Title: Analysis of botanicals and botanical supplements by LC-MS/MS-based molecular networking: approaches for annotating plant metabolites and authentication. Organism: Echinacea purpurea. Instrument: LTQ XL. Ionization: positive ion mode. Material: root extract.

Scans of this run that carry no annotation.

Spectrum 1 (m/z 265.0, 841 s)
| m/z | rel. int. |
|---|---|
| 88.9 | 16 |
| 133.0 | 20 |
| 177.1 | 52 |
| 191.0 | 13 |
| 205.0 | 26 |
| 207.0 | 18 |
| 221.1 | 100 |
| 229.1 | 14 |
| 246.3 | 16 |
| 247.0 | 53 |

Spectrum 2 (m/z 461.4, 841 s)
| m/z | rel. int. |
|---|---|
| 133.0 | 15 |
| 144.0 | 17 |
| 165.8 | 33 |
| 177.1 | 13 |
| 188.1 | 46 |
| 210.0 | 100 |
| 232.0 | 81 |
| 254.0 | 45 |
| 276.0 | 32 |
| 439.3 | 31 |

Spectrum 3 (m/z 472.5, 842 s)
| m/z | rel. int. |
|---|---|
| 132.9 | 24 |
| 177.0 | 100 |
| 199.0 | 82 |
| 221.0 | 88 |
| 243.0 | 48 |
| 265.1 | 32 |
| 310.2 | 32 |
| 428.2 | 47 |
| 450.3 | 35 |
| 463.4 | 24 |

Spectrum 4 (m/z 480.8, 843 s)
| m/z | rel. int. |
|---|---|
| 177.0 | 14 |
| 199.1 | 10 |
| 221.0 | 18 |
| 229.5 | 11 |
| 243.0 | 11 |
| 265.1 | 9 |
| 450.3 | 15 |
| 458.9 | 11 |
| 462.5 | 8 |
| 472.2 | 100 |

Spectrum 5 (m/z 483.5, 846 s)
| m/z | rel. int. |
|---|---|
| 166.1 | 55 |
| 188.1 | 60 |
| 209.9 | 92 |
| 232.0 | 100 |
| 254.2 | 91 |
| 276.1 | 30 |
| 309.1 | 18 |
| 439.1 | 18 |
| 461.4 | 30 |
| 465.4 | 24 |

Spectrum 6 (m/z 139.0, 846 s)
| m/z | rel. int. |
|---|---|
| 78.8 | 5 |
| 82.9 | 4 |
| 92.9 | 15 |
| 94.8 | 29 |
| 97.0 | 77 |
| 97.9 | 18 |
| 110.9 | 45 |
| 118.5 | 4 |
| 120.9 | 100 |
| 139.0 | 60 |

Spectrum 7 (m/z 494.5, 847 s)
| m/z | rel. int. |
|---|---|
| 155.0 | 22 |
| 177.0 | 76 |
| 199.1 | 49 |
| 221.0 | 100 |
| 243.0 | 47 |
| 264.9 | 28 |
| 450.3 | 27 |
| 451.2 | 26 |
| 472.4 | 76 |
| 485.4 | 31 |

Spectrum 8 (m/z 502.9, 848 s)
| m/z | rel. int. |
|---|---|
| 177.0 | 10 |
| 199.0 | 22 |
| 221.1 | 37 |
| 243.0 | 18 |
| 251.6 | 10 |
| 323.1 | 14 |
| 472.3 | 15 |
| 480.7 | 23 |
| 485.1 | 13 |
| 494.2 | 100 |

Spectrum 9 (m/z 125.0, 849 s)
| m/z | rel. int. |
|---|---|
| 78.9 | 5 |
| 80.9 | 5 |
| 82.9 | 13 |
| 96.8 | 38 |
| 107.0 | 100 |
| 125.0 | 12 |

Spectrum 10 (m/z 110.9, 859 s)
| m/z | rel. int. |
|---|---|
| 55.0 | 10 |
| 68.9 | 54 |
| 81.0 | 3 |
| 82.9 | 62 |
| 90.0 | 69 |
| 90.9 | 5 |
| 93.0 | 55 |
| 95.9 | 2 |
| 99.4 | 4 |
| 111.0 | 100 |

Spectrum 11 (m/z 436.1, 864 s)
| m/z | rel. int. |
|---|---|
| 212.9 | 12 |
| 231.0 | 16 |
| 249.0 | 22 |
| 277.0 | 14 |
| 364.9 | 42 |
| 383.2 | 33 |
| 400.6 | 27 |
| 401.2 | 100 |
| 418.4 | 14 |
| 419.1 | 65 |

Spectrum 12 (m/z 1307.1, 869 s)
| m/z | rel. int. |
|---|---|
| 518.1 | 5 |
| 657.6 | 3 |
| 658.2 | 20 |
| 680.2 | 9 |
| 820.2 | 42 |
| 981.7 | 17 |
| 982.3 | 100 |
| 1144.1 | 46 |

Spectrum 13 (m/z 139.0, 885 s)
| m/z | rel. int. |
|---|---|
| 78.8 | 5 |
| 80.8 | 6 |
| 82.9 | 3 |
| 92.9 | 11 |
| 94.9 | 20 |
| 96.9 | 56 |
| 97.8 | 13 |
| 110.9 | 39 |
| 121.0 | 100 |
| 139.0 | 33 |

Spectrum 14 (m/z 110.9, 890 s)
| m/z | rel. int. |
|---|---|
| 54.8 | 7 |
| 66.8 | 4 |
| 69.0 | 43 |
| 82.9 | 100 |
| 90.3 | 87 |
| 91.0 | 3 |
| 92.9 | 78 |
| 94.8 | 4 |
| 111.0 | 81 |

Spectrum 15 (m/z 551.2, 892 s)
| m/z | rel. int. |
|---|---|
| 208.9 | 3 |
| 303.1 | 100 |
| 345.1 | 9 |
| 369.2 | 6 |
| 397.1 | 5 |
| 411.1 | 11 |
| 497.1 | 3 |
| 515.1 | 9 |
| 533.1 | 32 |

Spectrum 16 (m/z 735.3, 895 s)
| m/z | rel. int. |
|---|---|
| 487.2 | 21 |
| 525.3 | 9 |
| 529.1 | 20 |
| 573.2 | 27 |
| 649.3 | 8 |
| 691.2 | 100 |

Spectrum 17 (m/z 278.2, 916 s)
| m/z | rel. int. |
|---|---|
| 132.9 | 20 |
| 159.0 | 23 |
| 161.0 | 34 |
| 186.0 | 19 |
| 187.0 | 26 |
| 204.0 | 50 |
| 205.0 | 15 |
| 222.0 | 14 |
| 236.1 | 15 |
| 260.2 | 100 |

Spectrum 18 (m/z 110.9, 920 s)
| m/z | rel. int. |
|---|---|
| 54.8 | 7 |
| 67.0 | 3 |
| 68.8 | 60 |
| 81.7 | 8 |
| 82.9 | 92 |
| 89.7 | 25 |
| 90.4 | 49 |
| 92.9 | 68 |
| 105.3 | 3 |
| 110.9 | 100 |

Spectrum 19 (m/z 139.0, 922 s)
| m/z | rel. int. |
|---|---|
| 68.9 | 4 |
| 80.8 | 3 |
| 82.9 | 6 |
| 92.8 | 12 |
| 95.0 | 23 |
| 96.9 | 58 |
| 97.7 | 7 |
| 110.9 | 35 |
| 120.9 | 100 |
| 139.0 | 17 |

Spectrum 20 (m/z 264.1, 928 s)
| m/z | rel. int. |
|---|---|
| 104.9 | 8 |
| 106.9 | 7 |
| 118.9 | 11 |
| 145.0 | 18 |
| 147.0 | 47 |
| 163.0 | 17 |
| 173.0 | 14 |
| 190.1 | 5 |
| 191.0 | 55 |
| 246.2 | 100 |

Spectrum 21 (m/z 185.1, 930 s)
| m/z | rel. int. |
|---|---|
| 111.0 | 19 |
| 120.9 | 36 |
| 124.9 | 13 |
| 126.9 | 12 |
| 139.0 | 85 |
| 143.0 | 18 |
| 149.0 | 16 |
| 157.0 | 28 |
| 167.0 | 100 |
| 170.1 | 21 |

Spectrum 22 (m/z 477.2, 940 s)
| m/z | rel. int. |
|---|---|
| 225.1 | 9 |
| 269.0 | 7 |
| 287.0 | 6 |
| 317.1 | 9 |
| 343.1 | 27 |
| 359.3 | 4 |
| 361.1 | 13 |
| 385.1 | 35 |
| 403.2 | 9 |
| 459.2 | 100 |

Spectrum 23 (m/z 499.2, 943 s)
| m/z | rel. int. |
|---|---|
| 319.2 | 18 |
| 339.2 | 40 |
| 353.2 | 7 |
| 365.3 | 100 |
| 381.2 | 15 |
| 383.2 | 100 |
| 407.3 | 33 |
| 425.1 | 15 |
| 481.3 | 30 |
| 499.2 | 9 |

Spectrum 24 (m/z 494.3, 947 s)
| m/z | rel. int. |
|---|---|
| 228.1 | 45 |
| 246.1 | 100 |
| 458.3 | 11 |
| 476.2 | 16 |

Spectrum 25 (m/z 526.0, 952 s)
| m/z | rel. int. |
|---|---|
| 260.2 | 22 |
| 276.1 | 3 |
| 278.1 | 100 |
| 507.3 | 5 |
| 508.3 | 12 |

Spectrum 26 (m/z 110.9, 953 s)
| m/z | rel. int. |
|---|---|
| 54.9 | 5 |
| 66.9 | 16 |
| 68.9 | 49 |
| 82.9 | 69 |
| 90.1 | 90 |
| 90.8 | 11 |
| 92.9 | 70 |
| 99.2 | 18 |
| 110.9 | 100 |

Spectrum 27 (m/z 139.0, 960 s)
| m/z | rel. int. |
|---|---|
| 68.9 | 4 |
| 81.0 | 6 |
| 82.9 | 4 |
| 92.9 | 12 |
| 94.8 | 20 |
| 96.9 | 50 |
| 97.9 | 10 |
| 111.0 | 30 |
| 121.0 | 100 |
| 139.0 | 21 |

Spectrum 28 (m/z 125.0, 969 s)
| m/z | rel. int. |
|---|---|
| 68.9 | 6 |
| 78.8 | 4 |
| 80.9 | 9 |
| 82.8 | 10 |
| 96.8 | 46 |
| 107.0 | 100 |
| 125.0 | 11 |

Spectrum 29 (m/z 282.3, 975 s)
| m/z | rel. int. |
|---|---|
| 95.0 | 3 |
| 123.0 | 3 |
| 147.0 | 12 |
| 189.2 | 8 |
| 191.0 | 14 |
| 224.1 | 3 |
| 232.1 | 5 |
| 246.2 | 21 |
| 264.2 | 100 |
| 265.9 | 5 |

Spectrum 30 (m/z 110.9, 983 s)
| m/z | rel. int. |
|---|---|
| 66.9 | 6 |
| 68.9 | 87 |
| 80.8 | 7 |
| 82.9 | 79 |
| 89.7 | 35 |
| 90.3 | 78 |
| 92.9 | 84 |
| 95.9 | 3 |
| 99.3 | 20 |
| 110.9 | 100 |
